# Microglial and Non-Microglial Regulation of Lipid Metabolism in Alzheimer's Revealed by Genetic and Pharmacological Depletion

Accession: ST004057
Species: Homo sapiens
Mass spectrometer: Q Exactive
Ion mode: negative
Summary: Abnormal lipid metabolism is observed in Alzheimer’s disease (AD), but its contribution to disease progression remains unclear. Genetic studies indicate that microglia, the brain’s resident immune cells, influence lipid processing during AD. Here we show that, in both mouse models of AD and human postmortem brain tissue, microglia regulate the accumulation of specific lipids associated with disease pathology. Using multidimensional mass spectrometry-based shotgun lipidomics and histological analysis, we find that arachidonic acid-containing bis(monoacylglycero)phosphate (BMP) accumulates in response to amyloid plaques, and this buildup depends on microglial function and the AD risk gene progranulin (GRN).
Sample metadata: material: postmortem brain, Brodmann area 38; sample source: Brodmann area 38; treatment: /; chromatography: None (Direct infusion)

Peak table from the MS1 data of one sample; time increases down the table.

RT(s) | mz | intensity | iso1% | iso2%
96 | 834.782 | 3.6e4 | - | -
97 | 700.981 | 6.5e4 | - | -
97 | 943.796 | 5.6e4 | - | -
97 | 710.945 | 4.8e4 | - | -
97 | 729.009 | 4.7e4 | - | -
97 | 906.513 | 4.4e4 | - | -
97 | 651.401 | 3.9e4 | - | -
97 | 842.498 | 3.9e4 | - | -
97 | 607.883 | 6.8e4 | - | -
97 | 810.938 | 5.4e4 | - | -
97 | 690.939 | 5.3e4 | - | -
97 | 994.935 | 5.1e4 | - | -
97 | 827.557 | 5.0e4 | - | -
97 | 806.564 | 4.8e4 | - | -
97 | 824.569 | 4.8e4 | - | -
97 | 870.548 | 4.5e4 | - | -
97 | 783.530 | 4.5e4 | - | -
97 | 560.471 | 4.1e4 | - | -
97 | 773.547 | 3.5e4 | - | -
98 | 788.575 | 6.4e4 | - | -
98 | 699.490 | 5.5e4 | - | -
98 | 843.510 | 5.4e4 | - | -
98 | 724.426 | 5.1e4 | - | -
98 | 778.534 | 4.9e4 | - | -
98 | 858.464 | 4.7e4 | - | -
98 | 608.280 | 4.2e4 | - | -
98 | 579.273 | 3.9e4 | - | -
98 | 643.549 | 3.4e4 | - | -
98 | 580.860 | 7.3e4 | - | -
98 | 590.946 | 5.9e4 | - | -
98 | 574.309 | 5.1e4 | - | -
99 | 773.989 | 5.4e4 | - | -
99 | 854.490 | 4.8e4 | - | -
100 | 918.657 | 6.4e4 | - | -
100 | 595.488 | 4.5e4 | - | -
100 | 723.490 | 3.1e4 | - | -
100 | 615.253 | 6.5e4 | - | -
100 | 759.973 | 6.2e4 | - | -
100 | 661.540 | 6.0e4 | - | -
100 | 612.094 | 3.4e4 | - | -
101 | 872.529 | 4.5e4 | - | -
103 | 684.581 | 6.8e4 | - | -
103 | 701.485 | 6.2e4 | - | -
103 | 752.506 | 5.9e4 | - | -
103 | 651.129 | 5.8e4 | - | -
103 | 788.499 | 5.0e4 | - | -
103 | 839.590 | 5.0e4 | - | -
103 | 556.299 | 4.6e4 | - | -
103 | 804.548 | 4.3e4 | - | -
103 | 778.534 | 4.3e4 | - | -
103 | 552.268 | 4.1e4 | - | -
103 | 752.543 | 3.8e4 | - | -
103 | 697.456 | 3.7e4 | - | -
103 | 723.511 | 3.6e4 | - | -
104 | 781.513 | 6.8e4 | - | -
104 | 620.860 | 6.3e4 | - | -
104 | 885.588 | 5.9e4 | - | -
104 | 795.529 | 5.2e4 | - | -
104 | 828.569 | 4.8e4 | - | -
104 | 906.514 | 4.2e4 | - | -
104 | 823.560 | 4.2e4 | - | -
104 | 756.511 | 4.0e4 | - | -
104 | 643.378 | 3.8e4 | - | -
104 | 821.546 | 3.5e4 | - | -
104 | 617.868 | 5.6e4 | - | -
105 | 856.563 | 6.8e4 | - | -
105 | 588.502 | 6.6e4 | - | -
105 | 788.574 | 6.3e4 | - | -
105 | 773.486 | 5.9e4 | - | -
105 | 596.351 | 5.6e4 | - | -
105 | 892.922 | 4.9e4 | - | -
105 | 754.532 | 4.9e4 | - | -
105 | 776.516 | 4.8e4 | - | -
105 | 942.919 | 4.8e4 | - | -
105 | 894.617 | 4.4e4 | - | -
105 | 806.564 | 4.4e4 | - | -
105 | 796.512 | 7.1e4 | - | -
105 | 618.875 | 7.0e4 | - | -
105 | 660.547 | 6.9e4 | - | -
105 | 889.555 | 6.8e4 | - | -
105 | 581.868 | 6.5e4 | - | -
105 | 659.380 | 6.4e4 | - | -
105 | 602.514 | 5.4e4 | - | -
105 | 624.948 | 5.3e4 | - | -
105 | 736.387 | 5.0e4 | - | -
105 | 724.522 | 4.5e4 | - | -
105 | 910.930 | 4.4e4 | - | -
106 | 936.929 | 6.0e4 | - | -
106 | 717.520 | 3.9e4 | - | -
107 | 718.460 | 6.0e4 | - | -
107 | 581.509 | 5.8e4 | - | -
107 | 845.558 | 5.3e4 | - | -
107 | 994.935 | 4.6e4 | - | -
108 | 766.390 | 4.5e4 | - | -
108 | 590.946 | 4.1e4 | - | -
108 | 651.401 | 4.0e4 | - | -
108 | 892.479 | 3.9e4 | - | -
108 | 803.536 | 3.3e4 | - | -
108 | 608.471 | 4.2e4 | - | -
109 | 820.556 | 4.8e4 | - | -
109 | 892.923 | 4.3e4 | - | -
110 | 917.531 | 6.7e4 | - | -
110 | 738.954 | 5.1e4 | - | -
110 | 726.940 | 4.9e4 | - | -
111 | 788.574 | 7.6e4 | - | -
111 | 827.512 | 6.7e4 | - | -
111 | 609.483 | 5.9e4 | - | -
111 | 773.988 | 5.6e4 | - | -
111 | 760.543 | 5.3e4 | - | -
111 | 591.760 | 4.5e4 | - | -
111 | 556.299 | 4.4e4 | - | -
111 | 759.973 | 4.4e4 | - | -
111 | 690.938 | 3.6e4 | - | -
111 | 578.296 | 3.6e4 | - | -
111 | 630.372 | 5.2e4 | - | -
112 | 879.599 | 7.2e4 | - | -
112 | 885.588 | 7.0e4 | - | -
112 | 902.540 | 5.5e4 | - | -
112 | 767.512 | 5.3e4 | - | -
112 | 608.280 | 4.4e4 | - | -
112 | 691.522 | 4.3e4 | - | -
112 | 723.450 | 6.4e4 | - | -
112 | 776.516 | 3.4e4 | - | -
113 | 796.507 | 7.1e4 | - | -
113 | 845.639 | 5.2e4 | - | -
113 | 995.550 | 4.6e4 | - | -
113 | 958.784 | 4.2e4 | - | -
114 | 702.510 | 5.6e4 | - | -
114 | 834.469 | 5.0e4 | - | -
114 | 826.671 | 4.6e4 | - | -
114 | 602.514 | 3.6e4 | - | -
114 | 664.342 | 3.5e4 | - | -
115 | 817.529 | 7.5e4 | - | -
115 | 615.253 | 6.9e4 | - | -
115 | 724.443 | 5.8e4 | - | -
115 | 806.564 | 5.7e4 | - | -
115 | 968.935 | 5.3e4 | - | -
115 | 736.387 | 4.7e4 | - | -
115 | 574.310 | 4.5e4 | - | -
115 | 887.471 | 4.3e4 | - | -
115 | 613.087 | 3.9e4 | - | -
115 | 834.263 | 3.5e4 | - | -
115 | 563.499 | 5.7e4 | - | -
115 | 892.636 | 5.7e4 | - | -
115 | 726.940 | 4.4e4 | - | -
115 | 766.564 | 4.1e4 | - | -
115 | 892.922 | 3.5e4 | - | -
116 | 842.498 | 4.0e4 | - | -
117 | 611.498 | 4.2e4 | - | -
117 | 772.479 | 3.0e4 | - | -
117 | 862.607 | 7.3e4 | - | -
117 | 771.388 | 6.9e4 | - | -
117 | 566.518 | 6.9e4 | - | -
117 | 804.548 | 5.8e4 | - | -
117 | 617.868 | 5.7e4 | - | -
117 | 872.530 | 5.6e4 | - | -
117 | 590.946 | 5.6e4 | - | -
117 | 710.945 | 5.5e4 | - | -
117 | 643.549 | 4.8e4 | - | -
117 | 616.357 | 4.6e4 | - | -
117 | 858.465 | 4.2e4 | - | -
118 | 694.950 | 4.0e4 | - | -
119 | 591.350 | 4.1e4 | - | -
120 | 773.487 | 5.3e4 | - | -
120 | 678.468 | 4.8e4 | - | -
120 | 906.514 | 4.8e4 | - | -
120 | 808.660 | 4.1e4 | - | -
120 | 690.939 | 4.1e4 | - | -
120 | 696.600 | 6.4e4 | - | -
120 | 601.317 | 6.4e4 | - | -
120 | 844.598 | 5.9e4 | - | -
120 | 579.273 | 5.7e4 | - | -
120 | 724.426 | 5.3e4 | - | -
120 | 828.568 | 5.2e4 | - | -
120 | 591.224 | 4.9e4 | - | -
120 | 581.509 | 4.9e4 | - | -
120 | 766.564 | 4.6e4 | - | -
120 | 631.467 | 4.6e4 | - | -
121 | 701.487 | 6.8e4 | - | -
121 | 783.530 | 5.2e4 | - | -
121 | 709.958 | 4.8e4 | - | -
121 | 626.522 | 4.1e4 | - | -
121 | 854.490 | 7.4e4 | - | -
121 | 781.514 | 7.1e4 | - | -
121 | 768.539 | 6.9e4 | - | -
121 | 723.490 | 5.4e4 | - | -
121 | 922.648 | 5.4e4 | - | -
121 | 919.665 | 5.4e4 | - | -
121 | 601.357 | 4.4e4 | - | -
122 | 743.535 | 6.7e4 | - | -
122 | 660.547 | 6.0e4 | - | -
122 | 870.938 | 5.5e4 | - | -
122 | 958.784 | 4.9e4 | - | -
122 | 608.280 | 4.7e4 | - | -
122 | 669.452 | 3.9e4 | - | -
122 | 751.522 | 3.4e4 | - | -
122 | 551.184 | 7.1e4 | - | -
122 | 871.563 | 6.7e4 | - | -
122 | 736.387 | 4.2e4 | - | -
123 | 766.390 | 3.8e4 | - | -
123 | 699.490 | 6.7e4 | - | -
123 | 884.593 | 5.2e4 | - | -
123 | 847.637 | 4.6e4 | - | -
123 | 609.483 | 4.3e4 | - | -
124 | 615.253 | 7.6e4 | - | -
124 | 744.511 | 7.2e4 | - | -
124 | 651.129 | 6.5e4 | - | -
124 | 943.795 | 6.0e4 | - | -
124 | 777.504 | 5.3e4 | - | -
124 | 792.523 | 4.4e4 | - | -
125 | 580.860 | 6.6e4 | - | -
125 | 889.554 | 5.5e4 | - | -
125 | 583.467 | 5.4e4 | - | -
125 | 773.988 | 4.7e4 | - | -
125 | 779.535 | 3.1e4 | - | -
125 | 630.535 | 5.6e4 | - | -
125 | 721.456 | 5.3e4 | - | -
126 | 764.003 | 7.3e4 | - | -
126 | 743.536 | 7.1e4 | - | -
126 | 868.594 | 6.7e4 | - | -
126 | 771.528 | 6.7e4 | - | -
126 | 660.949 | 6.5e4 | - | -
126 | 682.440 | 6.3e4 | - | -
126 | 581.509 | 6.0e4 | - | -
126 | 723.450 | 5.2e4 | - | -
126 | 738.954 | 5.1e4 | - | -
126 | 591.760 | 4.8e4 | - | -
126 | 756.375 | 4.8e4 | - | -
126 | 602.514 | 4.7e4 | - | -
126 | 710.945 | 4.3e4 | - | -
126 | 586.859 | 7.7e4 | - | -
126 | 796.507 | 7.5e4 | - | -
126 | 728.554 | 7.2e4 | - | -
126 | 856.563 | 6.9e4 | - | -
126 | 723.510 | 6.9e4 | - | -
126 | 771.387 | 6.6e4 | - | -
126 | 617.867 | 6.6e4 | - | -
126 | 587.341 | 6.1e4 | - | -
126 | 845.639 | 4.8e4 | - | -
126 | 751.521 | 4.4e4 | - | -
127 | 643.549 | 6.0e4 | - | -
127 | 824.655 | 5.1e4 | - | -
127 | 822.594 | 5.0e4 | - | -
127 | 753.010 | 4.8e4 | - | -
127 | 868.943 | 4.8e4 | - | -
127 | 812.573 | 7.1e4 | - | -
127 | 823.561 | 6.8e4 | - | -
127 | 608.471 | 4.9e4 | - | -
128 | 870.614 | 6.2e4 | - | -
128 | 550.515 | 6.2e4 | - | -
128 | 979.556 | 6.0e4 | - | -
128 | 611.499 | 5.8e4 | - | -
128 | 770.564 | 5.6e4 | - | -
128 | 773.546 | 5.6e4 | - | -
128 | 778.534 | 4.9e4 | - | -
128 | 795.529 | 4.4e4 | - | -
128 | 603.317 | 7.0e4 | - | -
128 | 574.310 | 6.7e4 | - | -
128 | 745.551 | 6.2e4 | - | -
128 | 821.546 | 5.2e4 | - | -
128 | 651.401 | 4.7e4 | - | -
128 | 674.478 | 4.4e4 | - | -
129 | 908.529 | 5.6e4 | - | -
129 | 842.926 | 5.2e4 | - | -
129 | 754.568 | 5.0e4 | - | -
129 | 892.923 | 3.8e4 | - | -
129 | 810.938 | 6.6e4 | - | -
129 | 781.511 | 6.5e4 | - | -
129 | 601.317 | 5.5e4 | - | -
129 | 828.568 | 5.1e4 | - | -
129 | 738.954 | 4.8e4 | - | -
130 | 803.535 | 4.9e4 | - | -
130 | 889.555 | 6.6e4 | - | -
130 | 588.501 | 6.1e4 | - | -
130 | 917.531 | 5.9e4 | - | -
130 | 721.457 | 5.9e4 | - | -
130 | 580.958 | 4.7e4 | - | -
130 | 690.939 | 4.5e4 | - | -
130 | 892.479 | 4.4e4 | - | -
131 | 777.504 | 4.1e4 | - | -
131 | 767.513 | 7.0e4 | - | -
131 | 898.500 | 6.6e4 | - | -
131 | 787.848 | 6.0e4 | - | -
131 | 664.342 | 4.7e4 | - | -
132 | 620.860 | 6.7e4 | - | -
132 | 591.224 | 5.0e4 | - | -
132 | 676.943 | 4.9e4 | - | -
132 | 754.532 | 4.6e4 | - | -
133 | 834.488 | 6.9e4 | - | -
133 | 788.574 | 6.3e4 | - | -
133 | 709.457 | 6.0e4 | - | -
133 | 551.185 | 6.0e4 | - | -
133 | 809.566 | 5.3e4 | - | -
133 | 729.557 | 4.4e4 | - | -
134 | 893.529 | 7.2e4 | - | -
134 | 601.317 | 5.4e4 | - | -
134 | 601.357 | 5.4e4 | - | -
134 | 764.003 | 4.8e4 | - | -
134 | 593.231 | 6.0e4 | - | -
134 | 892.923 | 5.3e4 | - | -
134 | 640.340 | 5.3e4 | - | -
134 | 842.498 | 4.5e4 | - | -
134 | 647.611 | 3.3e4 | - | -
135 | 870.938 | 6.2e4 | - | -
135 | 659.398 | 5.1e4 | - | -
135 | 724.522 | 4.1e4 | - | -
136 | 572.350 | 5.9e4 | - | -
136 | 930.627 | 7.7e4 | - | -
136 | 788.574 | 7.4e4 | - | -
136 | 839.590 | 6.4e4 | - | -
136 | 660.547 | 6.3e4 | - | -
136 | 943.796 | 5.9e4 | - | -
136 | 643.549 | 5.4e4 | - | -
136 | 834.262 | 5.3e4 | - | -
136 | 884.594 | 5.3e4 | - | -
136 | 752.543 | 5.3e4 | - | -
136 | 834.779 | 4.9e4 | - | -
136 | 768.507 | 4.9e4 | - | -
136 | 935.660 | 4.9e4 | - | -
136 | 892.479 | 4.7e4 | - | -
136 | 870.550 | 4.6e4 | - | -
136 | 820.557 | 3.9e4 | - | -
136 | 942.919 | 3.6e4 | - | -
137 | 721.496 | 7.1e4 | - | -
137 | 702.510 | 7.0e4 | - | -
137 | 827.557 | 6.8e4 | 71 | -
137 | 846.542 | 6.5e4 | - | -
137 | 738.954 | 6.3e4 | - | -
137 | 994.935 | 5.7e4 | - | -
137 | 879.494 | 5.4e4 | - | -
137 | 588.502 | 5.3e4 | - | -
137 | 602.514 | 5.2e4 | - | -
137 | 609.483 | 5.1e4 | - | -
137 | 741.010 | 4.9e4 | - | -
137 | 723.510 | 4.9e4 | - | -
137 | 845.558 | 4.8e4 | - | -
137 | 792.930 | 4.6e4 | - | -
137 | 612.093 | 3.8e4 | - | -
137 | 753.010 | 5.5e4 | - | -
138 | 736.434 | 7.6e4 | - | -
138 | 766.564 | 5.3e4 | - | -
138 | 580.958 | 5.2e4 | - | -
138 | 751.521 | 5.0e4 | - | -
138 | 777.504 | 4.7e4 | - | -
139 | 823.576 | 5.0e4 | - | -
139 | 877.619 | 7.0e4 | - | -
139 | 968.935 | 6.6e4 | - | -
139 | 721.457 | 5.6e4 | - | -
139 | 690.938 | 5.4e4 | - | -
139 | 871.562 | 4.6e4 | - | -
139 | 780.577 | 4.4e4 | - | -
139 | 826.671 | 3.7e4 | - | -
140 | 902.594 | 7.5e4 | - | -
140 | 762.514 | 5.7e4 | - | -
140 | 742.934 | 4.9e4 | - | -
140 | 611.498 | 4.7e4 | - | -
140 | 979.557 | 4.6e4 | - | -
140 | 778.534 | 4.6e4 | - | -
140 | 608.471 | 4.0e4 | - | -
140 | 753.556 | 3.8e4 | - | -
140 | 863.650 | 3.6e4 | - | -
140 | 630.535 | 7.5e4 | - | -
140 | 724.426 | 6.6e4 | - | -
140 | 709.958 | 6.5e4 | - | -
140 | 579.273 | 5.9e4 | - | -
140 | 843.510 | 5.8e4 | - | -
140 | 616.358 | 5.7e4 | - | -
140 | 583.468 | 5.3e4 | - | -
140 | 724.444 | 4.4e4 | - | -
140 | 906.514 | 4.3e4 | - | -
141 | 854.575 | 7.5e4 | - | -
141 | 615.253 | 6.6e4 | - | -
141 | 721.515 | 6.0e4 | - | -
141 | 556.299 | 5.5e4 | - | -
141 | 574.309 | 4.3e4 | - | -
141 | 845.639 | 3.8e4 | - | -
141 | 942.919 | 4.5e4 | - | -
143 | 700.981 | 6.9e4 | - | -
143 | 862.645 | 5.7e4 | - | -
144 | 773.486 | 5.5e4 | 106 | -
144 | 828.569 | 5.1e4 | - | -
144 | 777.504 | 5.0e4 | - | -
144 | 634.331 | 4.7e4 | - | -
144 | 659.398 | 4.3e4 | - | -
144 | 808.659 | 4.2e4 | - | -
144 | 643.549 | 4.2e4 | - | -
144 | 931.629 | 3.7e4 | - | -
145 | 743.481 | 5.9e4 | - | -
145 | 723.450 | 5.7e4 | - | -
145 | 603.317 | 5.4e4 | - | -
145 | 701.486 | 4.9e4 | - | -
145 | 566.518 | 4.6e4 | - | -
145 | 604.860 | 4.3e4 | - | -
145 | 674.479 | 4.2e4 | - | -
145 | 868.943 | 4.1e4 | - | -
145 | 834.782 | 3.3e4 | - | -
146 | 834.468 | 6.3e4 | - | -
146 | 823.561 | 5.8e4 | - | -
146 | 584.351 | 5.3e4 | - | -
146 | 995.549 | 4.9e4 | - | -
